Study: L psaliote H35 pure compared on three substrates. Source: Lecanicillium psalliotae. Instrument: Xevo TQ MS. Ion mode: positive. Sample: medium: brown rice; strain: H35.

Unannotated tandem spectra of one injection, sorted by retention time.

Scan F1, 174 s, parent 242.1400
strong (>30%): 204.0235 200.0507 182.0391
medium (5-30%): 227.0248 226.0363 226.0247 223.0648 222.0308 177.0966 138.0584

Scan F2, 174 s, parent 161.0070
strong (>30%): 147.0450
medium (5-30%): 146.0430 144.0472 144.0390 136.0770 133.0592 102.0142 91.0573
weak (<5%): 146.0632 144.0588

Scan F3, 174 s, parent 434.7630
strong (>30%): 391.0734
medium (5-30%): 396.2630 396.0242 393.2953 393.0498 392.0672 350.1797 327.0110 226.0303 116.1071

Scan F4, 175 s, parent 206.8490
strong (>30%): 190.1240 188.0341 169.0433 165.0120
medium (5-30%): 193.1025 189.0304 169.0074 166.9570 164.9814 163.0444

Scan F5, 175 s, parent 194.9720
strong (>30%): 158.0066 155.0314 153.0439 116.9766 113.9636 106.9921 72.9423
medium (5-30%): 157.0432 154.0174 72.9870

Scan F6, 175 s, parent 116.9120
strong (>30%): 91.0536 77.0388
medium (5-30%): 76.0320

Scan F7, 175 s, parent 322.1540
strong (>30%): 305.0702 300.0704 284.2940 281.0444 275.0534 263.0432 236.0278 235.9950 193.9826 192.9816

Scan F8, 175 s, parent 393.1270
strong (>30%): 300.1102 216.0883
medium (5-30%): 375.1434 361.1260 301.1136 240.0868 230.1045 217.0913 204.0878
weak (<5%): 343.1136

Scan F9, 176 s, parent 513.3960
strong (>30%): 513.3889
medium (5-30%): 116.1090
weak (<5%): 478.3293 461.9416 413.8059 392.7950 357.0244 117.1088 107.0876 84.0870

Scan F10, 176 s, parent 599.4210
strong (>30%): 416.2316 298.2015 216.1249 184.1682 102.0933
medium (5-30%): 386.2682 385.2685 385.2509 202.1079 128.1052

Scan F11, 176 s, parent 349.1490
strong (>30%): 334.1620 333.0187 331.0664 331.0114 311.0221 310.0790 309.0690 269.1146 222.9580 136.0596

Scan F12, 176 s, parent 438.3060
strong (>30%): 397.2806 396.2680 396.1175 393.0545 374.0777 279.0057 268.0384 250.1593 243.0435 215.0478

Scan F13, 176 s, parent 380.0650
strong (>30%): 363.1485 299.1698 297.0520 253.0611
medium (5-30%): 341.0969 340.2252 317.1883 254.0708 253.0759 252.7960

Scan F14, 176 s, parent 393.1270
strong (>30%): 300.1094 216.0881
medium (5-30%): 375.1387 361.1266 333.1345 301.1115 268.0826 240.0869 217.0907 204.0893

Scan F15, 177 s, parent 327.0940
strong (>30%): 312.1706 285.1036 267.0925
medium (5-30%): 311.0989 291.1194 285.0359 246.8607 239.0929 234.0300 195.9296

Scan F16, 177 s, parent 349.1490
strong (>30%): 334.0527 333.0878 315.1187 310.0287 307.0408 303.0668 291.0435 289.0625 221.9636 121.0277

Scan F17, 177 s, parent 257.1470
strong (>30%): 240.0462 228.1169 223.0355 222.0352 217.0342 217.0193 201.0675 200.9678 176.9640 132.9996

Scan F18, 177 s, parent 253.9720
strong (>30%): 236.9971 235.0127 228.1144 222.0353 212.0487 193.0101 187.1473 155.0578 130.0644 116.1082

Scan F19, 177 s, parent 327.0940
strong (>30%): 285.0344
medium (5-30%): 289.0648 287.0585 286.0394 282.0636 268.9828 241.0437 209.0041 197.0588 165.0126

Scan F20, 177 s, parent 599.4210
strong (>30%): 298.2028 216.1238 159.0641 102.0927
medium (5-30%): 416.2310 385.2737 302.1956 298.2176 217.1269 123.1145

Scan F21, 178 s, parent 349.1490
strong (>30%): 331.0707 309.0659 309.0498 307.0681 302.0610 293.0630 291.0451 277.0329 247.0573 126.0398

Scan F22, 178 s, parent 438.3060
strong (>30%): 422.0520 421.0513 301.0293
medium (5-30%): 421.1017 400.9540 397.0877 381.0023 371.0270 294.9392 121.0298

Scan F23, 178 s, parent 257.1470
strong (>30%): 240.0526 223.0295 222.0370 217.0267 173.0103 133.0046 116.1067
medium (5-30%): 243.0287 215.9772 177.9584

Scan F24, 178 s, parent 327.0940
strong (>30%): 285.0372
medium (5-30%): 303.0757 289.0687 289.0292 286.9794 286.0436 285.2350 209.0069 197.9331 167.0325

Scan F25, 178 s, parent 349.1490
strong (>30%): 332.0815 331.0767 311.9776 309.0525 303.0799 251.0694 228.1319 162.0600 126.0380
medium (5-30%): 285.0681

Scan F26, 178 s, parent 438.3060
strong (>30%): 423.0704 421.1150 396.2678 216.1284 216.1138 159.0609 102.0912
medium (5-30%): 246.0154 228.9333 93.0689

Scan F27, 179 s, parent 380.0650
strong (>30%): 301.0283
medium (5-30%): 361.1755 345.0935 341.2467 341.0936 323.2159 299.1761 296.9846 257.0417 195.9274

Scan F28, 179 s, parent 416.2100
strong (>30%): 216.1230 159.0673
medium (5-30%): 370.0267 335.0344 334.9363 329.0489 217.1198 202.1042 115.0411 84.0850

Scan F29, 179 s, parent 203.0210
strong (>30%): 162.0522 146.0752 145.0514 144.0480
medium (5-30%): 189.0366 185.0572 178.0937 175.0383 163.0330 158.0590

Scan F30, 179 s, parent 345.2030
strong (>30%): 306.0170 298.0619 260.0515 241.9364 217.9934 173.0679 161.9062 136.0627 123.1155 102.0927

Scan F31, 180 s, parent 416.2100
strong (>30%): 216.1211 202.1061 159.0645
medium (5-30%): 401.9960 379.2054 322.0823 264.1139 254.9475 242.9818 123.1179

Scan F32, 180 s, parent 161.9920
strong (>30%): 146.0271 144.0454
medium (5-30%): 146.0149 145.0526 135.0623 135.0471 124.9564 118.0298 105.0370 103.0114

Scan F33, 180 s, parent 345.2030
strong (>30%): 313.1054 306.0652 303.0885 181.0527
medium (5-30%): 314.1148 306.0978 295.1010 241.1836 221.0415 172.8586

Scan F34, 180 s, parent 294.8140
strong (>30%): 278.1815 253.0661 250.1533 235.0546 216.1237 215.9733 202.1093 193.1356 123.1179 102.0913

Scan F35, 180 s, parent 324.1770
strong (>30%): 285.1237 285.0698 284.2958 284.1870 283.0239 281.0910 268.9680 185.1301 161.0718 102.0910

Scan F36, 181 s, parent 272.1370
strong (>30%): 233.0724 231.0469 213.0375 213.0259 185.0389 169.0439
medium (5-30%): 253.0667 249.0052 188.9049 115.0436

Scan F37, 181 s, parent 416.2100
strong (>30%): 416.2150 355.0854 337.1871 333.9435 307.1655 252.9308 239.0432 216.1199 202.1072 159.0638

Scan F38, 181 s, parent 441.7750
strong (>30%): 391.7520 334.7279 284.1856 216.1241 202.1105 159.0668 123.1183 102.0931 102.0790
medium (5-30%): 385.2707

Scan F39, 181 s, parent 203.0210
strong (>30%): 186.0600 185.0423 165.0146 164.0184 162.0545 145.0510 125.0137 120.9729
medium (5-30%): 162.0016 146.0226

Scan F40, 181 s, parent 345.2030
strong (>30%): 283.1123 265.1024
medium (5-30%): 327.1016 284.1179 266.1016 247.0919 239.1221
weak (<5%): 313.1151 284.1067 203.0514

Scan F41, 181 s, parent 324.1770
strong (>30%): 309.0938 302.1960 265.1017 249.1650 196.1344
medium (5-30%): 314.1558 310.0995 287.0799 284.2950 283.1093

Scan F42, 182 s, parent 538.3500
strong (>30%): 379.1009
medium (5-30%): 452.0608 380.1009 361.0880 257.0594 245.0641 195.0618 177.0566 145.0277
weak (<5%): 363.0645

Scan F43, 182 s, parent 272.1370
strong (>30%): 231.0445 213.0342 169.0437
medium (5-30%): 232.0493 203.0486 187.0544 185.0408 170.0503
weak (<5%): 233.0624 137.0195

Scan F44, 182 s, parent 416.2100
strong (>30%): 399.1214 345.9896 335.1041 259.0761 236.9848 146.0733
medium (5-30%): 331.0005 302.0639 293.1313 216.1179

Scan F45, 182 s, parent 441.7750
strong (>30%): 400.0378 399.0319 335.1100 334.7234 324.1974 286.9772 216.1246 216.1124 202.1076 102.0904

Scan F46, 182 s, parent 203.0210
strong (>30%): 175.0338 167.0611 165.0138 164.9845 164.0238 164.0152 161.9993 147.0519 120.9712
medium (5-30%): 149.0193

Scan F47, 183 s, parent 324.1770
strong (>30%): 307.1151 289.1041 283.0424
medium (5-30%): 307.0987 306.0988 290.1025 284.0450 279.1184 249.1651 239.0457

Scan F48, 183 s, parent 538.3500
strong (>30%): 379.0989
medium (5-30%): 521.1893 520.1760 441.1527 413.1410 411.1442 380.1025 259.0717 207.0646 152.0686

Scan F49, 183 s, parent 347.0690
strong (>30%): 158.0610
medium (5-30%): 319.1104 188.0366 159.0677 142.0640 130.0668
weak (<5%): 299.0527 161.0477 160.0725

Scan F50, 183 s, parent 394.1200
strong (>30%): 377.9987 367.9955 354.0993 349.0529 299.0756 231.0530 229.1227 222.9676 197.9988 152.0753

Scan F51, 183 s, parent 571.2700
strong (>30%): 554.2562 554.2244 553.2452 496.8166 478.2002 379.0579 369.0075 362.9975 229.0663
medium (5-30%): 50.0189

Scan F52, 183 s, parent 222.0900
strong (>30%): 204.1383 97.9700
medium (5-30%): 205.1421 183.9325 181.0851 181.0746 180.0258 176.1431 142.9073 141.9596

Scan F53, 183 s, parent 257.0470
strong (>30%): 241.0654 239.0740 215.0895 199.0140 171.0579 155.0284 153.0520 140.9612
medium (5-30%): 242.0604 216.0666

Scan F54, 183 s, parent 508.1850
strong (>30%): 490.1648 177.0538 170.0836
medium (5-30%): 494.0825 493.1667 476.5746 451.1913 332.1300 152.0712 145.0298

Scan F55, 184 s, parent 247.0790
strong (>30%): 232.0978 232.0241 217.1305 209.0712 208.0170 206.9184 206.0408 188.9045 164.0323 125.0843

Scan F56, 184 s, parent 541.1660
strong (>30%): 497.1613 426.1469 411.8623 384.0641 177.0580
medium (5-30%): 522.1826 422.8024 349.0378 332.0006 325.7225

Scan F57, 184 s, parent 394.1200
strong (>30%): 379.1773 378.1238 377.1559 377.1207 377.0998 361.1325 349.1170 337.0844 261.0390 250.0300

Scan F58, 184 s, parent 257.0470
strong (>30%): 243.1154 242.0592 241.0579 238.1079 219.9971 216.0717 215.0592 199.0527 197.0355 133.0009

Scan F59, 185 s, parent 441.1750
strong (>30%): 400.1328 399.1499 399.1330 259.0970 246.0037 232.0444 202.1075 142.0787 102.0977 102.0888

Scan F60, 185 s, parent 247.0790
strong (>30%): 232.1026 209.0328 207.0618 206.9885 206.9184 206.0378 188.9154 188.9002 188.1070 136.0574
